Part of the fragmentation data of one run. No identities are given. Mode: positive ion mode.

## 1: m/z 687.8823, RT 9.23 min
Peak m/z	height
102.0662	49
117.0900	25
124.0799	49
133.0851	100
146.0933	30
155.0982	24
166.0896	19
168.1067	17
177.1120	48
221.1389	18
267.1703	29
285.1807	16
384.2495	30
687.8860	46

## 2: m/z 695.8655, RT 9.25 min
Peak m/z	height
99.0791	17
102.0661	44
117.0901	21
124.0798	50
133.0852	100
144.0763	18
146.0933	32
155.0981	20
157.1218	17
166.0896	16
168.1065	17
177.1122	46
221.1383	20
695.8698	29

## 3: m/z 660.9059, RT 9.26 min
Peak m/z	height
102.0663	47
117.0897	22
124.0797	52
133.0852	100
144.0760	21
146.0932	40
155.0984	21
177.1121	50
221.1380	18
253.1545	40
271.1654	20
342.2383	20
370.2333	48
483.3166	22

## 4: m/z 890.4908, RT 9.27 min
Peak m/z	height
99.0790	31
102.0664	42
120.0797	49
124.0791	41
133.0847	100
157.1215	22
177.1130	53
185.1280	30
301.1548	39
315.1705	47
448.2204	22
462.2380	21
655.3817	24
659.3737	24

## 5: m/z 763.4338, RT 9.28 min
Peak m/z	height
99.0790	29
102.0662	38
117.0903	28
124.0798	41
133.0854	100
144.0763	23
146.0932	27
155.0976	13
157.1218	17
166.0896	22
177.1121	59
188.1025	22
221.1392	13
763.4352	18

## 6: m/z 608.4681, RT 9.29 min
Peak m/z	height
99.0792	11
102.0662	76
117.0897	19
124.0798	56
129.1015	9
133.0852	100
144.0762	17
146.0929	33
155.0983	18
166.0899	15
168.1063	10
177.1122	41
232.1293	14
253.1540	9

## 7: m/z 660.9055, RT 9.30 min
Peak m/z	height
102.0662	55
117.0900	36
124.0793	58
129.1012	25
133.0852	100
144.0762	25
146.0932	39
177.1122	59
214.1436	27
253.1546	50
342.2383	42
370.2334	97
483.3176	57
554.3425	26

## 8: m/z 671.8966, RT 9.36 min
Peak m/z	height
102.0661	28
124.0797	30
133.0853	52
143.1171	18
146.0930	19
177.1120	23
200.1278	17
253.1544	89
271.1648	54
342.2385	36
370.2333	100
501.2727	23
577.3365	26
671.8985	40

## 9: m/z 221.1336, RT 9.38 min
Peak m/z	height
122.0364	17
128.0488	22
130.9343	18
131.0730	18
132.0441	66
134.9546	41
146.0593	100
146.1014	43
149.0196	55
174.0939	53
190.0881	19
191.0018	44
191.0864	62
192.0906	59

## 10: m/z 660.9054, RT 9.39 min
Peak m/z	height
102.0661	18
124.0793	16
133.0853	35
177.1120	19
200.1277	12
253.1544	62
271.1648	36
329.1811	15
342.2380	35
370.2332	100
371.2359	21
483.3173	45
561.3506	19
660.9094	14

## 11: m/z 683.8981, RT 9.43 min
Peak m/z	height
102.0663	50
117.0900	32
124.0798	46
133.0851	100
177.1119	53
253.1542	31
267.1702	90
285.1809	49
384.2481	71
398.2637	70
679.8842	88
680.3851	72
680.8867	37
683.8984	52

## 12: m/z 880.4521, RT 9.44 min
Peak m/z	height
102.0674	1
117.0893	2
124.0789	2
133.0850	5
166.0900	2
177.1123	1
210.1156	1
426.1826	2
449.2728	1
767.3775	2
768.3726	1
781.3887	3
782.3937	1
880.4543	100

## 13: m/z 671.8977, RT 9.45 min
Peak m/z	height
102.0664	51
117.0905	33
124.0798	47
129.1014	27
133.0851	95
146.0925	42
177.1118	46
214.1433	30
253.1544	37
342.2377	30
370.2330	71
483.3177	28
565.3342	32
671.9006	100

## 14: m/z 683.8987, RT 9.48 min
Peak m/z	height
102.0665	53
117.0900	31
124.0798	50
133.0851	100
146.0930	42
177.1119	52
267.1700	71
285.1800	34
384.2489	71
398.2644	41
679.8835	75
680.3857	60
680.8860	35
683.8972	39

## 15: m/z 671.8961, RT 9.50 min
Peak m/z	height
99.0791	25
102.0664	54
117.0900	27
124.0797	50
133.0850	100
144.0763	19
146.0932	33
155.0985	24
166.0903	18
168.1071	22
177.1122	57
221.1386	21
370.2337	22
671.9000	36

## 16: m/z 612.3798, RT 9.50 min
Peak m/z	height
99.0792	15
102.0663	55
117.0901	23
124.0797	55
133.0851	100
144.0760	16
146.0930	40
155.0982	21
168.1065	17
177.1124	55
221.1384	19
253.1544	20
370.2335	41
483.3170	17

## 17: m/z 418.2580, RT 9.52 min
Peak m/z	height
98.0590	10
102.0536	5
107.0839	8
119.0847	100
120.0877	12
135.0796	10
144.0643	6
149.0246	13
166.0535	28
336.2529	16
337.2567	5
354.2666	10

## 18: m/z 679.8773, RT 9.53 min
Peak m/z	height
102.0664	43
117.0900	26
124.0797	45
133.0853	100
144.0759	19
146.0929	30
155.0984	18
177.1123	56
221.1381	18
267.1699	42
285.1809	28
356.2551	18
384.2491	50
679.8831	22

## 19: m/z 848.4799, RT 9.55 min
Peak m/z	height
99.0789	19
102.0663	52
115.0748	13
117.0907	31
124.0797	43
133.0853	100
134.0882	15
144.0764	15
146.0934	22
166.0903	14
168.1075	21
177.1122	48
301.1528	14
848.4865	29

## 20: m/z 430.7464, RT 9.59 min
Peak m/z	height
120.0797	100
121.0829	9
169.1336	27
190.1225	100
191.1259	12
197.1282	19
217.1545	29
218.1173	41
296.1960	9
301.1544	89
302.1580	16
302.1860	10
319.1662	9
420.2278	11

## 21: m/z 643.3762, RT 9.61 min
Peak m/z	height
102.0660	61
111.0726	18
115.0753	20
117.0906	30
124.0796	69
131.0709	15
133.0852	100
146.0927	16
155.0983	29
168.1038	18
177.1118	16
278.1516	14
625.3724	15
626.3730	12

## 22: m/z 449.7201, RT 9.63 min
Peak m/z	height
311.2560	3
327.6534	6
328.1508	3
350.6537	10
351.1548	4
377.1869	13
377.6864	5
400.1895	65
400.6913	29
401.1920	7
440.7186	3
449.7235	100

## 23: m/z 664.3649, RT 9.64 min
Peak m/z	height
129.1016	26
143.1170	35
182.1176	65
187.1078	40
200.1281	30
239.1394	23
253.1544	100
267.1700	33
271.1653	43
329.1821	45
342.2386	23
356.2184	25
370.2337	48
384.2489	21

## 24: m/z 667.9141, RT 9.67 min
Peak m/z	height
102.0663	42
124.0797	42
133.0852	65
143.1169	28
146.0931	26
177.1124	38
253.1547	52
267.1700	91
285.1814	46
356.2535	32
370.2338	52
384.2491	100
497.3314	37
561.3496	28

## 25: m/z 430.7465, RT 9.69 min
Peak m/z	height
120.0795	76
169.1334	20
183.1129	9
190.1226	93
191.1242	9
197.1279	22
199.1438	9
217.1555	29
218.1175	45
231.1124	9
254.1849	9
301.1538	100
302.1570	13
420.2290	9

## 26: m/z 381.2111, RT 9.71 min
Peak m/z	height
117.0692	6
131.0854	11
132.1009	100
133.1049	8
143.0844	4
211.1491	4
314.2460	6
332.2578	5
360.2526	17
361.2565	6
378.2639	8
379.2679	5

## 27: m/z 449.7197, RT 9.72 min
Peak m/z	height
97.0993	12
98.1041	11
102.0655	16
120.0789	15
124.0776	13
172.1365	9
237.1590	18
327.6528	11
350.6539	10
377.1875	20
400.1889	67
400.6926	25
401.1986	10
449.7231	100

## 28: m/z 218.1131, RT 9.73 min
Peak m/z	height
106.0700	16
115.0526	31
116.0074	16
130.0626	50
132.0422	27
135.0530	14
138.0280	16
146.0586	100
146.0947	14
147.0617	16
149.0228	36
152.9824	14
165.0692	15
191.0865	87

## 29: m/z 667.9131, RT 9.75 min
Peak m/z	height
102.0661	46
117.0901	31
124.0794	56
133.0852	100
146.0930	35
177.1120	53
253.1546	28
267.1697	50
285.1809	30
356.2542	28
370.2332	38
384.2492	86
497.3330	38
561.3504	38

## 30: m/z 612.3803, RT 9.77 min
Peak m/z	height
99.0795	15
102.0664	45
117.0902	29
124.0799	49
133.0853	100
144.0762	16
146.0932	32
155.0984	23
166.0898	14
168.1067	13
177.1123	54
199.1253	13
221.1383	17
370.2338	17

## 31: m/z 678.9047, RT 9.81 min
Peak m/z	height
102.0665	45
117.0900	35
124.0797	61
133.0851	100
144.0762	21
146.0929	36
155.0981	21
166.0901	18
168.1071	19
177.1118	50
188.1031	16
221.1378	23
384.2503	15
678.9081	26

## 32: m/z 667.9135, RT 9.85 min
Peak m/z	height
102.0662	52
124.0797	52
133.0852	95
146.0932	40
155.0985	25
177.1122	56
214.1440	29
267.1702	63
285.1814	38
356.2541	27
370.2340	42
384.2493	100
497.3337	46
561.3502	29

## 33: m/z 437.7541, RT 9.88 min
Peak m/z	height
120.0799	97
121.0830	11
169.1332	15
183.1490	15
190.1224	100
191.1257	13
217.1549	19
218.1175	38
231.1704	15
301.1547	95
302.1577	16
302.1847	9
319.1651	11
420.2287	11

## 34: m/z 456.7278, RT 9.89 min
Peak m/z	height
327.6554	2
334.6581	4
350.6537	4
351.1556	2
357.6621	8
377.1855	4
384.1943	15
384.6967	8
400.1883	13
400.6906	6
407.1968	42
407.6972	19
408.1999	6
456.7317	100

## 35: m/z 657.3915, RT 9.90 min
Peak m/z	height
102.0667	69
117.0904	23
124.0795	68
133.0856	100
143.1172	13
146.0934	25
155.0992	15
177.1119	37
182.1180	25
187.1076	14
253.1546	54
271.1648	20
342.2382	16
370.2327	35

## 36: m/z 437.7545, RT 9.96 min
Peak m/z	height
120.0798	100
169.1334	26
190.1223	60
197.1281	24
204.1385	66
217.1541	23
218.1171	26
231.1123	10
231.1706	13
232.1339	21
296.1964	10
301.1544	47
315.1696	63
316.1731	12

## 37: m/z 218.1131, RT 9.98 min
Peak m/z	height
130.0650	15
131.0828	16
135.0405	17
142.0660	20
145.0871	21
146.0601	100
146.0975	19
170.9438	20
178.1349	13
191.0867	36
191.1055	13
192.0959	21
203.0855	15
212.0541	17

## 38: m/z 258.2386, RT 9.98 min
Peak m/z	height
97.1009	7
126.0908	6
133.0990	9
156.9529	6
166.0645	9
167.0727	20
168.0768	6
184.9414	9
191.0865	11
192.0981	6
198.2214	100
198.2495	8
199.2244	30
243.0839	7

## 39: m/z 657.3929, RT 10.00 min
Peak m/z	height
99.0796	9
102.0665	74
115.0743	13
117.0901	27
124.0796	57
133.0853	100
144.0764	14
146.0933	37
155.0987	18
166.0901	10
168.1063	13
177.1121	39
188.1035	8
221.1380	11

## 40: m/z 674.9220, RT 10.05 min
Peak m/z	height
102.0662	53
117.0901	27
124.0797	57
133.0853	100
144.0763	13
146.0932	35
155.0981	24
168.1069	15
177.1119	55
221.1382	22
267.1702	33
285.1810	18
356.2543	13
384.2491	35

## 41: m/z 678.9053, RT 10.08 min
Peak m/z	height
102.0664	46
117.0901	31
124.0798	53
133.0853	100
146.0932	35
155.0985	19
168.1073	19
177.1122	47
267.1706	39
285.1813	23
356.2553	19
384.2492	50
497.3330	20
678.9078	52

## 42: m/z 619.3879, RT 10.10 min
Peak m/z	height
102.0661	27
124.0797	25
133.0852	42
143.1173	20
177.1121	24
196.1335	24
214.1439	23
232.1293	21
267.1703	93
285.1805	56
356.2546	28
384.2492	100
497.3324	32
512.8243	24

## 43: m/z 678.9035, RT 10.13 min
Peak m/z	height
102.0664	61
117.0900	31
124.0797	66
133.0855	100
146.0928	43
155.0983	26
168.1065	21
177.1120	61
221.1380	20
267.1702	31
285.1806	18
384.2487	45
497.3323	21
678.9067	40

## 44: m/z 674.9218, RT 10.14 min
Peak m/z	height
102.0663	45
117.0904	25
124.0798	49
133.0852	100
146.0931	41
155.0983	23
168.1068	15
177.1116	47
199.1253	13
221.1385	21
267.1703	21
285.1810	13
384.2488	31
497.3327	14

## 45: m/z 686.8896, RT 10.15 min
Peak m/z	height
102.0663	59
115.0746	10
117.0898	26
124.0797	60
133.0851	100
144.0760	13
146.0929	35
155.0984	27
166.0897	11
168.1068	17
177.1121	47
199.1252	16
221.1382	20
686.8922	39

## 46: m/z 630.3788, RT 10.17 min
Peak m/z	height
102.0663	66
115.0742	9
117.0900	20
124.0797	57
131.0691	8
133.0851	100
144.0763	13
146.0931	36
155.0983	24
168.1064	15
177.1122	48
190.1199	10
199.1248	14
221.1381	21

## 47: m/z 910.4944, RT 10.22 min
Peak m/z	height
102.0660	2
117.0903	1
124.0797	2
133.0852	4
146.0921	1
177.1124	2
442.2095	1
463.7395	2
464.2404	1
610.3572	1
797.4171	3
798.4185	1
811.4328	2
910.4963	100

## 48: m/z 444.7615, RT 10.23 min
Peak m/z	height
120.0798	100
183.1486	17
190.1223	92
191.1259	13
197.1285	13
204.1388	28
213.1598	12
218.1167	39
231.1697	29
301.1555	73
302.1581	15
315.1689	27
319.1643	12
420.2270	11

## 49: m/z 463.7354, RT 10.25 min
Peak m/z	height
325.2730	54
328.1532	11
334.6596	16
343.6674	11
357.6648	12
384.1924	21
384.6985	12
391.2030	41
391.7056	17
407.1977	66
407.7014	15
414.2063	67
414.7054	37
463.7387	100

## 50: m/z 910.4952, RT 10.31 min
Peak m/z	height
102.0663	1
117.0900	2
124.0799	2
133.0852	5
146.0930	1
177.1119	2
266.2474	1
284.2596	2
449.2727	1
596.3395	1
797.4166	1
811.4316	3
812.4366	1
910.4964	100

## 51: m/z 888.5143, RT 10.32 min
Peak m/z	height
120.0800	39
169.1335	24
183.1491	27
197.1284	25
204.1382	22
315.1701	93
427.2911	30
434.2436	45
462.2385	51
639.3853	64
640.3884	24
657.3958	100
658.3982	37
888.5152	38

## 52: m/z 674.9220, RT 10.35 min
Peak m/z	height
102.0663	62
117.0902	26
124.0797	65
133.0853	100
146.0929	39
155.0986	22
168.1069	18
177.1119	55
199.1253	14
221.1384	22
267.1700	33
285.1808	17
384.2490	23
398.2645	21

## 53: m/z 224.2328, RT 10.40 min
Peak m/z	height
95.0840	100
105.0316	12
109.0988	15
119.0489	17
127.9743	13
139.9386	22
146.0556	25
146.9959	14
147.1000	17
149.0238	13
168.9460	16
170.0192	16
192.0942	16
224.2363	43

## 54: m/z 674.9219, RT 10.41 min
Peak m/z	height
102.0663	52
117.0900	24
124.0797	56
133.0851	100
146.0930	34
155.0988	23
168.1070	17
177.1120	49
221.1385	20
267.1699	43
285.1808	22
384.2491	38
398.2651	22
497.3334	18

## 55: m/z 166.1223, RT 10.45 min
Peak m/z	height
95.0432	43
99.9466	45
100.0711	53
103.0532	40
104.9505	47
108.0163	45
108.0686	53
113.0812	43
118.0382	40
121.0730	100
132.9354	43
138.0822	43
139.9844	43
164.1057	51

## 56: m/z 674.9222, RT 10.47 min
Peak m/z	height
102.0663	55
117.0900	23
124.0799	59
133.0852	100
144.0761	15
146.0932	37
155.0987	24
168.1069	18
177.1120	52
221.1382	19
267.1705	47
285.1808	24
384.2493	51
497.3331	22

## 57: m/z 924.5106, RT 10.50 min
Peak m/z	height
99.0790	6
102.0662	10
115.0745	6
117.0902	17
124.0801	12
133.0853	36
144.0763	8
146.0927	7
166.0897	9
177.1122	16
188.1029	6
266.2478	7
284.2585	9
924.5115	100

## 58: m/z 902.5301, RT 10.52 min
Peak m/z	height
102.0663	38
117.0901	38
120.0798	28
124.0797	33
133.0854	100
146.0932	22
177.1122	37
183.1488	28
211.1437	22
266.2471	30
284.2584	46
301.1551	28
315.1703	25
685.4269	31

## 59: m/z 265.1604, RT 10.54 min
Peak m/z	height
95.0842	100
96.0875	7
97.0999	9
109.1001	42
123.1161	12
224.2374	41
225.2403	8

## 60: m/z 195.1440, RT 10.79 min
Peak m/z	height
98.0585	100
107.0491	31
124.1104	49
130.0674	15
134.9792	17
135.0427	40
141.1364	15
143.9701	16
151.0843	17
154.0717	59
164.1092	15
170.1418	21
189.0196	15
189.0678	17

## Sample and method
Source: Photorhabdus or Xenorhabdus
MS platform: impact
Study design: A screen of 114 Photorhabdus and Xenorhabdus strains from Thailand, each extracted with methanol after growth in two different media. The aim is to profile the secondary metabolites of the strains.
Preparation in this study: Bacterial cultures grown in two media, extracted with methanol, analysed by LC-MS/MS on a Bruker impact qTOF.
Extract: methanol
Method: Bruker impact qTOF LC-MS/MS
Material: bacterial culture extract
Dataset: PhotoXeno Thai screen
MassIVE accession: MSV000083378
